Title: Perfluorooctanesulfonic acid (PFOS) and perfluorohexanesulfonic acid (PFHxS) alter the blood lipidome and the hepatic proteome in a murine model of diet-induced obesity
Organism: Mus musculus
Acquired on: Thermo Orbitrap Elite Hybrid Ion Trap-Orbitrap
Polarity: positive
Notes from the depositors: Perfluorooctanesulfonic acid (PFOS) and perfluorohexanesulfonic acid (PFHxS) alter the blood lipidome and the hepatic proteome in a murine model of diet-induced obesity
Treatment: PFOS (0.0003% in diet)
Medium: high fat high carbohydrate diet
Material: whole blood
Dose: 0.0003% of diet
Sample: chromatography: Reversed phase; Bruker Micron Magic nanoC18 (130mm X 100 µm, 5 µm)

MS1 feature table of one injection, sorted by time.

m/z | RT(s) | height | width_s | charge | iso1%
784.584 | 2283 | 6.6e3 | 261 | - | -
723.448 | 2283 | 3.4e3 | 10 | - | -
754.615 | 2283 | 2.8e3 | 240 | - | -
782.492 | 2283 | 2.2e3 | 157 | - | -
468.308 | 2283 | 1.7e3 | 30 | - | -
678.919 | 2283 | 1.7e3 | 43 | - | -
473.345 | 2283 | 1.6e3 | 29 | - | -
679.422 | 2286 | 4.4e3 | 10 | - | -
808.585 | 2286 | 1.7e3 | 56 | - | -
589.342 | 2286 | 1.5e3 | 12 | - | -
639.072 | 2286 | 1.5e3 | 29 | - | -
635.396 | 2288 | 4.5e3 | 10 | - | -
628.401 | 2288 | 3.4e3 | 193 | 2 | 62
606.890 | 2288 | 1.5e3 | 12 | - | -
591.371 | 2291 | 4.2e3 | 10 | - | -
571.689 | 2291 | 2.8e3 | 51 | - | -
491.035 | 2291 | 2.5e3 | 280 | - | -
832.008 | 2291 | 1.9e3 | 34 | - | -
395.062 | 2291 | 1.7e3 | 10 | - | -
480.308 | 2293 | 4.0e3 | 30 | - | -
542.339 | 2293 | 3.3e3 | 59 | 3 | 59
557.015 | 2293 | 2.7e3 | 55 | - | -
371.227 | 2293 | 2.6e3 | 68 | - | -
462.298 | 2293 | 2.5e3 | 35 | - | -
717.457 | 2293 | 1.9e3 | 23 | - | -
631.412 | 2293 | 1.8e3 | 30 | - | -
434.082 | 2293 | 1.6e3 | 46 | - | -
399.272 | 2293 | 1.5e3 | 11 | - | -
790.961 | 2296 | 2.5e3 | 58 | - | -
835.017 | 2296 | 2.4e3 | 34 | - | -
433.047 | 2296 | 1.7e3 | 241 | - | -
503.148 | 2298 | 3.5e3 | 27 | - | -
481.262 | 2298 | 1.6e3 | 36 | - | -
710.951 | 2300 | 8.9e3 | 49 | 3 | 89
688.938 | 2300 | 7.7e3 | 60 | 2 | 63
711.453 | 2300 | 5.8e3 | 55 | 2 | 50
741.477 | 2300 | 5.1e3 | 47 | 2 | 66
764.520 | 2300 | 5.0e3 | 233 | - | -
713.429 | 2300 | 4.3e3 | 63 | 2 | 79
735.442 | 2300 | 4.3e3 | 58 | 2 | 72
763.491 | 2300 | 4.3e3 | 53 | 2 | 79
787.981 | 2300 | 4.0e3 | 62 | 2 | 82
787.602 | 2300 | 3.6e3 | 273 | - | -
1133.650 | 2300 | 3.6e3 | 68 | 1 | 57
697.953 | 2300 | 3.5e3 | 63 | - | -
691.918 | 2300 | 3.5e3 | 60 | - | -
746.935 | 2300 | 3.3e3 | 66 | - | -
809.995 | 2300 | 3.3e3 | 50 | 2 | 73
807.517 | 2300 | 2.8e3 | 38 | 2 | 69
786.005 | 2300 | 2.7e3 | 43 | - | -
799.003 | 2300 | 2.7e3 | 55 | 2 | 85
1177.676 | 2300 | 2.4e3 | 68 | - | -
586.031 | 2300 | 2.0e3 | 33 | - | -
680.425 | 2302 | 2.9e4 | 55 | 2 | 69
702.438 | 2302 | 2.9e4 | 53 | 2 | 71
724.451 | 2302 | 2.4e4 | 53 | 2 | 79
746.464 | 2302 | 2.1e4 | 50 | 2 | 68
636.399 | 2302 | 2.1e4 | 55 | 2 | 61
658.914 | 2302 | 1.9e4 | 55 | 1 | 12
614.386 | 2302 | 1.4e4 | 55 | - | -
768.477 | 2302 | 1.3e4 | 50 | 2 | 71
655.381 | 2302 | 8.8e3 | 53 | 1 | 26
699.407 | 2302 | 8.0e3 | 53 | 2 | 66
790.490 | 2302 | 7.8e3 | 50 | 2 | 87
721.942 | 2302 | 7.0e3 | 68 | 2 | 82
743.956 | 2302 | 6.8e3 | 60 | 2 | 76
732.964 | 2302 | 6.7e3 | 50 | 2 | 80
570.360 | 2302 | 6.7e3 | 57 | 2 | 57
721.420 | 2302 | 6.1e3 | 53 | 2 | 79
677.915 | 2302 | 6.0e3 | 63 | - | -
633.368 | 2302 | 6.0e3 | 60 | 2 | 89
677.896 | 2302 | 5.7e3 | 53 | 2 | 43
765.969 | 2302 | 5.4e3 | 62 | 2 | 105
644.912 | 2302 | 5.3e3 | 64 | - | -
754.977 | 2302 | 5.2e3 | 53 | 2 | 76
667.426 | 2302 | 5.0e3 | 55 | 2 | 47
658.381 | 2302 | 4.9e3 | 71 | - | -
719.465 | 2302 | 4.8e3 | 58 | 2 | 84
636.368 | 2302 | 4.5e3 | 71 | - | -
611.355 | 2302 | 4.4e3 | 58 | - | -
776.990 | 2302 | 4.4e3 | 46 | 2 | 80
812.503 | 2302 | 4.3e3 | 50 | 2 | 79
542.004 | 2302 | 4.3e3 | 55 | - | -
743.433 | 2302 | 4.0e3 | 46 | 2 | 68
527.329 | 2302 | 3.8e3 | 51 | 3 | 77
768.446 | 2302 | 3.7e3 | 59 | 2 | 113
647.389 | 2302 | 3.6e3 | 68 | 2 | 79
625.377 | 2302 | 3.6e3 | 60 | 2 | 56
675.940 | 2302 | 3.5e3 | 34 | - | -
548.347 | 2302 | 3.5e3 | 72 | - | -
556.680 | 2302 | 3.4e3 | 53 | - | -
832.510 | 2302 | 3.3e3 | 74 | - | -
623.399 | 2302 | 3.2e3 | 17 | - | -
600.886 | 2302 | 3.1e3 | 47 | 2 | 55
834.516 | 2302 | 3.0e3 | 50 | - | -
757.455 | 2302 | 2.9e3 | 53 | 2 | 75
571.355 | 2302 | 2.7e3 | 41 | - | -
653.425 | 2302 | 2.6e3 | 47 | 2 | 68
765.447 | 2302 | 2.6e3 | 47 | - | -
634.392 | 2302 | 2.5e3 | 44 | - | -
